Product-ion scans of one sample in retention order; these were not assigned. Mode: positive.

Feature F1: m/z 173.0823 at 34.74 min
56.0539/82
70.0527/255
71.0647/267
76.0236/265
88.0072/82
90.9005/83
103.0398/254
109.0783/68
158.0573/192
173.0836/999

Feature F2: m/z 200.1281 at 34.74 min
67.0537/174
68.0509/175
69.0714/587
70.0695/414
84.0410/259
84.0785/259
110.0940/296
154.0789/263
154.0864/526
200.1260/999

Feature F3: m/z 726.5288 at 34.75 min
119.0850/292
133.0625/28
413.3134/43
413.3329/43
453.3635/62
547.3785/30
547.4012/53
681.4684/521
681.4973/71
726.5266/999

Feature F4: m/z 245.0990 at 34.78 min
55.0563/226
67.0578/999
87.0430/569
125.0658/341
181.0960/410

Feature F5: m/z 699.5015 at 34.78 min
119.0845/265
120.0895/134
552.4971/55
681.4964/30
682.4384/289
682.4888/999
699.4965/185

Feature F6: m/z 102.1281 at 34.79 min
58.0674/999
72.0816/70
74.0971/187
102.1267/168

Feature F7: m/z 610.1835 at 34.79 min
73.0481/71
221.0880/213
266.9971/386
281.0527/382
326.9682/92
355.0696/999
384.9557/105
400.9843/101
415.0346/58
610.1817/725

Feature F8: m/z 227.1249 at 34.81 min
55.0604/79
70.0682/266
84.0831/292
100.1137/212
128.0618/120
154.0649/395
181.0803/999
184.0971/863
209.0826/153

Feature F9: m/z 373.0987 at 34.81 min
73.0482/469
133.0116/47
252.9760/323
267.0003/398
268.9957/999
357.0669/307

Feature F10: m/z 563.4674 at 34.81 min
153.0567/80
191.1018/200
209.1174/916
219.1021/95
237.1145/999
293.1755/207
507.3920/417
507.4294/145
563.4695/459

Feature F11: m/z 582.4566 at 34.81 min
283.2639/999
565.4194/104
565.4440/97
582.4617/299

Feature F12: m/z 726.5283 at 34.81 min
91.0574/22
119.0872/246
199.1113/35
267.2573/25
547.3879/31
547.4252/53
561.3643/40
681.4318/153
681.4724/712
726.5219/999

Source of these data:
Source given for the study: vinegar
Mass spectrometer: Agilent 5977B,  TripleTOF5600
Material: commercial vinegar
Project: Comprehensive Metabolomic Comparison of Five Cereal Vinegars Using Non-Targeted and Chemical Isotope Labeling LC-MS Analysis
